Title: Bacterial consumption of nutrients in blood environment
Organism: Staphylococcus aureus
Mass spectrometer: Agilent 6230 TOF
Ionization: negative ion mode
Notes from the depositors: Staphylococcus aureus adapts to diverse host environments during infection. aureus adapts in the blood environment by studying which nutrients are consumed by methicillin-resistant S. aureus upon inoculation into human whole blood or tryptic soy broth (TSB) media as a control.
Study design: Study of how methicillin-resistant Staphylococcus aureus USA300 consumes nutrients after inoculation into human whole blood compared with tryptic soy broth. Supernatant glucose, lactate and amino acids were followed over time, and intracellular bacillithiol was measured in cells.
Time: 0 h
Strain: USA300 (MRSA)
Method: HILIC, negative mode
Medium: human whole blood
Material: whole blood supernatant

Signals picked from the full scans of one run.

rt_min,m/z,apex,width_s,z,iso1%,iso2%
10.27,239.016,2.9e4,13,-,-,-
10.27,649.512,2.2e4,75,-,-,-
10.27,144.922,2.1e4,75,-,-,-
10.27,240.087,1.5e4,130,-,-,-
10.27,344.963,1.0e4,12,-,-,-
10.27,242.021,9.0e3,59,-,-,-
10.27,105.960,8.7e3,62,-,-,-
10.27,322.086,7.7e3,18,-,-,-
10.27,283.005,6.8e3,42,-,-,-
10.29,260.998,1.4e4,15,-,-,-
10.29,250.119,1.0e4,15,-,-,-
10.29,196.025,6.9e3,20,-,-,-
10.29,650.862,6.2e3,57,-,-,-
10.30,362.940,6.8e3,267,-,-,-
10.30,498.914,6.3e3,151,-,-,-
10.32,138.018,1.9e4,175,-,-,-
10.32,297.150,1.6e4,53,-,-,-
10.32,650.515,1.1e4,68,-,-,-
10.32,638.817,7.0e3,104,-,-,-
10.32,629.380,6.5e3,64,-,-,-
10.34,253.093,1.8e4,30,-,-,-
10.34,207.086,1.2e4,37,-,-,-
10.35,579.379,9.6e3,169,-,-,-
10.35,211.080,7.3e3,12,-,-,-
10.37,186.917,1.2e4,142,-,-,-
10.39,813.469,3.1e4,64,1,63,22
10.39,495.302,1.8e4,57,1,38,43
10.39,300.068,7.1e3,7,-,-,-
10.40,213.941,1.9e4,25,-,-,-
10.40,270.075,9.0e3,18,-,-,-
10.40,172.950,7.6e3,22,-,-,-
10.40,794.721,6.8e3,49,-,-,-
10.40,256.952,6.5e3,25,-,-,-
10.42,474.842,1.1e4,95,-,-,-
10.42,626.791,1.0e4,96,-,-,-
10.42,778.741,8.7e3,92,-,-,-
10.42,326.186,8.1e3,59,-,-,-
10.42,296.883,6.4e3,37,-,-,-
10.42,522.322,6.2e3,53,-,-,-
10.42,302.002,6.1e3,10,-,-,-
10.44,132.918,1.1e4,78,-,-,-
10.44,1065.926,8.9e3,74,-,-,-
10.44,351.088,7.0e3,11,-,-,-
10.45,119.947,6.2e3,36,-,-,-
10.47,63.985,7.5e3,44,-,-,-
10.47,324.891,6.3e3,48,-,-,-
10.47,846.730,6.2e3,23,-,-,-
10.49,256.902,7.2e3,47,-,-,-
10.49,696.777,7.0e3,83,-,-,-
10.49,99.972,6.5e3,106,-,-,-
10.50,145.971,2.3e4,39,-,-,-
10.52,484.869,2.4e4,109,1,15,-
10.52,694.777,1.0e4,95,-,-,-
10.52,214.957,6.6e3,11,-,-,-
10.54,271.078,9.1e3,20,-,-,-
10.54,194.094,7.3e3,11,-,-,-
10.54,476.842,6.8e3,92,-,-,-
10.54,260.909,6.1e3,86,-,-,-
10.55,271.075,8.5e3,30,-,-,-
10.55,830.747,6.4e3,49,-,-,-
10.55,846.727,6.2e3,46,-,-,-
10.55,250.963,6.2e3,21,-,-,-
10.57,269.085,3.2e4,21,-,-,-
10.57,636.818,1.7e4,116,-,-,-
10.57,332.993,1.1e4,11,-,-,-
10.57,406.855,1.0e4,99,-,-,-
10.57,157.011,8.0e3,58,-,-,-
10.59,297.142,1.4e4,8,-,-,-
10.59,349.102,1.2e4,22,-,-,-
10.59,331.002,1.2e4,16,-,-,-
10.59,542.829,1.0e4,90,-,-,-
10.59,211.079,8.0e3,20,-,-,-
10.59,286.951,7.1e3,19,-,-,-
10.59,340.229,6.6e3,36,-,-,-
10.60,338.867,9.9e3,112,-,-,-
10.60,286.063,7.6e3,14,-,-,-
10.62,704.804,1.3e4,96,-,-,-
10.62,57.976,9.6e3,74,-,-,-
10.62,325.055,8.9e3,23,-,-,-
10.64,223.077,1.6e4,8,-,-,-
10.64,310.114,1.2e4,20,-,-,-
10.64,558.804,9.8e3,98,-,-,-
10.64,264.108,8.5e3,19,-,-,-
10.64,393.170,6.2e3,49,-,-,-
10.65,250.127,1.0e4,14,-,-,-
10.65,856.750,7.7e3,99,-,-,-
10.65,307.064,7.7e3,15,-,-,-
10.65,1037.990,7.1e3,13,-,-,-
10.65,712.757,6.6e3,39,-,-,-
10.67,378.102,2.8e4,17,-,-,-
10.69,620.843,1.7e4,89,-,-,-
10.69,1022.623,8.6e3,12,-,-,-
10.69,338.079,7.2e3,9,-,-,-
10.69,379.145,6.7e3,8,-,-,-
10.70,300.074,6.6e3,18,-,-,-
10.70,214.006,6.1e3,8,-,-,-
10.72,762.764,8.9e3,93,1,38,70
10.74,111.858,1.1e4,6,-,-,-
10.75,409.182,8.5e3,7,-,-,-
10.75,408.853,6.5e3,89,-,-,-
10.77,628.792,7.0e3,99,-,-,-
10.77,393.168,6.2e3,46,-,-,-
10.79,772.790,1.1e4,93,-,-,-
10.79,780.740,6.5e3,43,-,-,-
10.80,177.065,6.6e3,5,-,-,-
10.84,626.298,8.9e3,9,1,45,-
10.84,302.002,6.9e3,33,-,-,-
10.85,213.940,2.3e4,17,-,-,-
10.85,272.081,7.2e3,12,-,-,-
10.87,552.857,2.2e4,95,1,20,24
10.87,182.987,1.1e4,135,-,-,-
10.87,313.090,1.0e4,11,-,-,-
10.89,217.936,1.2e4,63,-,-,-
10.89,286.047,9.4e3,7,-,-,-
10.89,544.829,7.5e3,83,-,-,-
10.89,385.938,6.3e3,146,-,-,-
10.90,145.972,1.9e4,40,-,-,-
10.94,182.984,1.2e4,17,-,-,-
10.94,1021.639,1.0e4,13,-,-,-
10.95,127.987,6.6e3,120,-,-,-
10.95,159.064,6.5e3,12,-,-,-
10.97,213.945,1.7e4,24,-,-,-
10.97,580.311,1.2e4,9,1,41,-
10.97,262.910,9.5e3,69,-,-,-
10.99,194.974,1.8e4,121,-,-,-
10.99,155.007,1.1e4,14,-,-,-
11.00,370.087,2.5e4,9,-,-,-
11.00,283.008,1.0e4,36,-,-,-
11.00,522.035,8.7e3,7,-,-,-
11.00,454.048,7.9e3,10,-,-,-
11.00,590.025,6.1e3,7,-,-,-
11.02,378.102,4.2e4,8,-,-,-
11.02,310.115,2.1e4,9,-,-,-
11.02,279.076,1.7e4,23,-,-,-
11.02,264.110,1.4e4,7,-,-,-
11.02,438.075,1.1e4,9,-,-,-
11.02,386.059,8.3e3,12,-,-,-
11.02,506.063,7.3e3,8,-,-,-
11.02,292.074,6.4e3,7,-,-,-
11.05,262.089,3.5e4,14,1,15,-
11.05,293.048,9.1e3,47,-,-,-
11.05,296.977,8.9e3,61,-,-,-
11.05,260.910,6.9e3,33,-,-,-
11.05,1055.869,6.9e3,62,-,-,-
11.07,220.939,2.2e4,53,-,-,-
11.07,194.101,1.6e4,13,-,-,-
11.07,242.021,7.0e3,22,-,-,-
11.09,155.005,1.2e4,10,-,-,-
11.10,254.904,1.3e4,106,-,-,-
11.10,688.828,1.3e4,69,-,-,-
11.10,610.816,1.2e4,72,-,-,-
11.10,830.752,6.6e3,29,-,-,-
11.12,256.953,7.7e3,17,-,-,-
11.12,840.771,6.9e3,71,1,36,-
11.14,214.959,7.2e3,44,-,-,-
11.14,460.867,6.8e3,68,-,-,-
11.15,400.908,3.2e4,98,-,-,-
11.17,580.310,1.4e4,7,1,35,-
11.17,678.802,1.0e4,68,-,-,-
11.17,198.949,1.0e4,62,-,-,-
11.17,225.058,8.8e3,55,-,-,-
11.17,270.054,7.1e3,38,-,-,-
11.17,296.042,7.1e3,7,-,-,-
11.17,300.066,6.6e3,14,-,-,-
11.17,648.295,6.3e3,5,-,-,-
11.19,322.893,1.4e4,100,-,-,-
11.19,1038.001,8.5e3,10,-,-,-
11.20,182.985,1.2e4,30,-,-,-
11.20,594.842,1.0e4,60,-,-,-
11.20,216.020,6.4e3,15,-,-,-
11.22,332.921,4.0e4,116,-,-,-
11.22,86.987,3.2e4,81,-,-,-
11.22,279.072,1.1e4,51,-,-,-
11.22,226.047,9.5e3,20,-,-,-
11.24,111.859,1.2e4,9,-,-,-
11.24,522.036,8.4e3,6,-,-,-
11.25,370.088,2.8e4,7,-,-,-
11.25,438.076,1.6e4,6,-,-,-
11.25,224.996,9.6e3,15,-,-,-
11.25,506.064,9.4e3,6,-,-,-
11.25,454.048,8.8e3,6,-,-,-
11.25,292.072,8.6e3,7,-,-,-
11.25,386.061,8.3e3,10,-,-,-
11.25,590.022,6.7e3,6,-,-,-
11.27,136.988,3.3e4,67,-,-,-
11.27,696.786,6.6e3,35,-,-,-
11.29,136.862,2.2e4,54,-,-,-
11.29,1038.012,7.3e3,15,-,-,-
11.30,154.977,2.6e4,9,-,-,-
11.30,1022.665,8.5e3,6,-,-,-
11.32,746.788,9.4e3,72,-,-,-
11.34,266.935,1.3e4,66,-,-,-
11.34,526.855,1.0e4,66,-,-,-
11.34,198.952,1.0e4,16,-,-,-
11.34,756.812,9.5e3,64,-,-,-
11.34,442.894,8.4e3,55,-,-,-
11.34,814.773,6.9e3,28,-,-,-
11.35,604.869,1.6e4,55,-,-,-
11.35,458.867,1.1e4,74,-,-,-
11.35,588.887,7.4e3,29,-,-,-
11.35,392.879,6.3e3,43,-,-,-
11.37,468.895,2.6e4,77,1,16,-
11.37,536.883,2.2e4,74,-,-,-
11.37,730.811,7.6e3,41,-,-,-
11.37,324.890,7.0e3,49,-,-,-
11.37,680.801,6.6e3,74,-,-,-
11.39,238.931,1.7e4,66,-,-,-
11.39,390.880,1.2e4,86,-,-,-
11.39,672.852,1.0e4,65,-,-,-
11.39,596.838,6.5e3,48,-,-,-
11.40,178.842,1.7e4,87,-,-,-
11.40,176.843,1.2e4,97,-,-,-
11.40,308.917,7.2e3,37,-,-,-
11.42,104.953,2.6e4,89,-,-,-
11.42,90.130,1.7e4,12,-,-,-
11.42,306.919,1.3e4,60,-,-,-
11.42,96.970,1.2e4,121,-,-,-
11.42,662.826,8.4e3,53,-,-,-
11.42,612.816,8.0e3,83,-,-,-
11.42,578.868,6.7e3,24,-,-,-
11.44,374.905,1.1e4,29,-,-,-
11.44,397.081,1.1e4,7,-,-,-
11.44,225.055,7.2e3,23,-,-,-
11.45,452.921,1.7e4,43,-,-,-
11.45,172.947,1.4e4,64,-,-,-
11.45,111.858,1.2e4,7,-,-,-
11.45,265.941,1.0e4,105,-,-,-
11.45,226.051,8.8e3,12,-,-,-
11.47,181.976,2.7e4,78,-,-,-
11.49,255.959,6.5e3,6,-,-,-
11.52,358.024,2.8e4,14,-,-,-
11.52,238.024,2.2e4,13,-,-,-
11.52,252.042,1.9e4,6,-,-,-
11.52,373.998,1.6e4,13,-,-,-
11.52,342.163,1.1e4,8,-,-,-
11.52,577.960,1.1e4,14,-,-,-
11.52,645.947,8.8e3,12,-,-,-
11.52,63.984,8.3e3,97,-,-,-
11.52,347.994,8.0e3,14,-,-,-
11.52,713.931,7.2e3,11,-,-,-
11.52,661.923,7.0e3,11,-,-,-
11.52,328.028,6.9e3,4,-,-,-
11.52,347.087,6.7e3,7,-,-,-
11.52,274.103,6.6e3,4,-,-,-
11.52,467.088,6.5e3,11,-,-,-
11.52,499.946,6.2e3,10,-,-,-
11.54,441.985,1.5e4,13,-,-,-
11.54,509.973,1.1e4,15,-,-,-
11.54,493.998,1.0e4,13,-,-,-
11.54,399.105,9.3e3,5,-,-,-
11.54,307.019,7.5e3,9,-,-,-
11.54,593.934,7.4e3,11,-,-,-
11.54,224.052,7.2e3,14,-,-,-
11.54,561.986,7.1e3,12,-,-,-
11.54,431.957,6.5e3,14,-,-,-
11.54,525.946,6.2e3,11,-,-,-
11.55,286.026,2.0e4,26,-,-,-
11.57,255.963,7.8e3,11,-,-,-
11.57,224.049,6.7e3,18,-,-,-
11.59,218.961,2.1e4,12,-,-,-
11.59,226.048,9.6e3,8,-,-,-
11.59,248.040,8.8e3,99,-,-,-
11.59,235.034,6.4e3,12,-,-,-
11.60,158.988,2.3e4,116,-,-,-
11.60,213.944,1.5e4,14,-,-,-
11.60,293.047,8.2e3,21,-,-,-
11.62,251.960,7.1e3,14,-,-,-
11.64,426.011,1.7e4,14,-,-,-
11.64,301.072,8.9e3,8,-,-,-
11.64,274.106,8.4e3,7,-,-,-
11.64,457.958,6.8e3,13,-,-,-
11.64,415.982,6.5e3,11,-,-,-
11.64,275.032,6.2e3,14,-,-,-
11.64,314.030,6.2e3,7,-,-,-
11.64,271.956,6.2e3,6,-,-,-
11.64,135.028,6.1e3,78,-,-,-
11.65,212.019,3.1e4,14,-,-,-
11.65,252.044,3.0e4,7,-,-,-
11.65,190.038,2.7e4,7,1,14,38
11.65,176.044,2.0e4,18,-,-,-
11.65,217.055,1.9e4,5,-,-,-
11.65,254.040,1.5e4,6,-,-,-
11.65,214.014,1.3e4,15,-,-,-
11.65,347.088,1.2e4,5,-,-,-
11.65,312.035,8.0e3,11,-,-,-
11.65,335.044,6.9e3,12,-,-,-
11.65,340.065,6.4e3,40,-,-,-
11.67,266.075,8.2e3,7,-,-,-
11.69,350.154,3.5e4,6,-,-,-
11.69,328.173,1.8e4,7,-,-,-
11.69,486.134,9.2e3,5,-,-,-
11.69,554.114,6.5e3,5,-,-,-
11.69,502.101,6.4e3,5,-,-,-
11.70,224.997,1.5e4,40,-,-,-
11.70,513.042,1.1e4,15,-,-,-
11.70,477.001,6.7e3,8,-,-,-
11.70,664.994,6.6e3,12,-,-,-
11.72,136.988,2.6e4,7,-,-,-
11.72,445.055,1.8e4,15,-,-,-
11.72,461.027,1.6e4,16,1,22,-
11.72,172.949,1.2e4,9,-,-,-
11.72,573.158,9.8e3,13,-,-,-
11.72,597.006,9.3e3,13,-,-,-
11.72,657.118,6.9e3,12,-,-,-
11.72,581.030,6.7e3,12,-,-,-
11.74,451.000,9.0e3,13,-,-,-
11.75,322.148,3.6e4,8,1,19,-
11.75,642.291,2.1e4,7,1,45,-
11.75,285.153,1.7e4,9,-,-,-
11.75,293.049,8.4e3,8,-,-,-
11.75,189.040,7.8e3,13,-,-,-
11.75,334.928,6.1e3,36,-,-,-
11.77,131.081,2.0e4,14,-,-,-
11.77,327.171,1.4e4,12,-,-,-
11.77,229.058,1.0e4,9,-,-,-
11.77,435.145,7.4e3,5,-,-,-
11.79,160.955,1.2e4,30,-,-,-
11.79,301.069,1.1e4,10,-,-,-
11.79,921.675,1.1e4,8,1,60,-
11.79,177.076,9.2e3,9,-,-,-
11.79,224.948,8.9e3,17,-,-,-
11.79,298.052,6.9e3,7,-,-,-
11.79,545.156,6.7e3,10,-,-,-
11.80,297.045,3.9e4,14,-,-,-
11.80,243.085,1.2e4,6,-,-,-
11.80,146.099,6.3e3,12,-,-,-
11.82,257.063,2.1e4,8,-,-,-
11.82,325.054,2.1e4,15,-,-,-
11.82,347.214,2.0e4,7,-,-,-
11.82,299.049,1.8e4,14,-,-,-
11.82,505.172,1.7e4,13,-,-,-
11.82,206.960,1.6e4,24,-,-,-
11.82,319.208,1.3e4,9,-,-,-
11.82,567.331,1.3e4,6,-,-,-
11.82,375.141,1.3e4,14,-,-,-
11.82,257.105,1.3e4,13,-,-,-
11.82,453.161,1.2e4,7,-,-,-
11.82,409.177,1.1e4,12,-,-,-
11.82,529.015,1.1e4,14,-,-,-
11.82,521.145,9.6e3,13,-,-,-
11.82,477.166,9.2e3,10,-,-,-
11.82,589.132,8.5e3,13,-,-,-
11.82,477.005,7.1e3,13,-,-,-
11.82,544.990,6.7e3,18,-,-,-
11.82,152.995,6.6e3,22,-,-,-
11.82,563.130,6.5e3,12,-,-,-
11.82,259.072,6.3e3,21,-,-,-
11.84,231.070,3.4e4,8,-,-,-
11.84,209.079,3.3e4,15,-,-,-
11.84,369.197,3.0e4,12,-,-,-
11.84,437.185,2.2e4,13,1,24,-
11.84,242.095,2.0e4,20,-,-,-
11.84,393.041,1.9e4,15,-,-,-
11.84,421.144,1.5e4,15,-,-,-
11.84,219.108,1.5e4,14,-,-,-
11.84,521.326,1.4e4,6,-,-,-
11.84,401.094,1.3e4,11,-,-,-
11.84,557.302,1.1e4,5,-,-,-
11.84,393.217,1.1e4,7,-,-,-
11.84,383.191,1.1e4,12,-,-,-
11.84,310.081,9.6e3,9,-,-,-
11.84,435.025,9.5e3,16,-,-,-
11.84,427.158,8.5e3,12,-,-,-
11.84,405.176,8.4e3,10,-,-,-
11.84,383.013,7.7e3,13,-,-,-
11.84,205.966,7.6e3,23,-,-,-
11.84,409.015,7.2e3,14,-,-,-
11.84,579.105,7.2e3,12,-,-,-
11.84,518.988,6.7e3,15,-,-,-
11.84,289.049,6.6e3,13,-,-,-
11.84,315.032,6.4e3,12,-,-,-
11.84,300.060,6.3e3,14,-,-,-
11.85,377.066,3.3e4,16,1,18,-
11.85,258.080,2.1e4,13,-,-,-
11.85,367.040,1.3e4,16,-,-,-
11.85,156.962,1.2e4,56,-,-,-
11.85,236.097,1.2e4,16,-,-,-
11.85,293.043,1.1e4,4,-,-,-
11.85,279.071,9.5e3,11,-,-,-
11.85,443.134,9.3e3,18,-,-,-
11.85,495.142,8.5e3,12,-,-,-
11.85,326.063,6.3e3,18,-,-,-
11.87,186.973,2.7e4,67,1,21,34
11.87,214.087,1.2e4,17,-,-,-
11.87,304.055,7.3e3,6,-,-,-
11.89,202.968,4.0e4,28,-,-,-
11.89,349.059,1.9e4,16,-,-,-
11.89,90.136,1.6e4,6,-,-,-
11.89,250.130,9.3e3,36,-,-,-
11.89,168.075,8.8e3,9,-,-,-
11.89,133.990,6.2e3,27,-,-,-
11.90,89.024,2.5e4,35,-,-,-
11.90,213.955,2.1e4,6,-,-,-
11.90,220.956,2.0e4,29,-,-,-
11.90,449.158,1.5e4,13,-,-,-
11.90,111.864,1.3e4,9,-,-,-
11.90,187.086,1.1e4,17,-,-,-
11.90,481.271,9.0e3,6,-,-,-
11.90,475.234,8.3e3,12,-,-,-
11.90,280.931,7.3e3,12,-,-,-
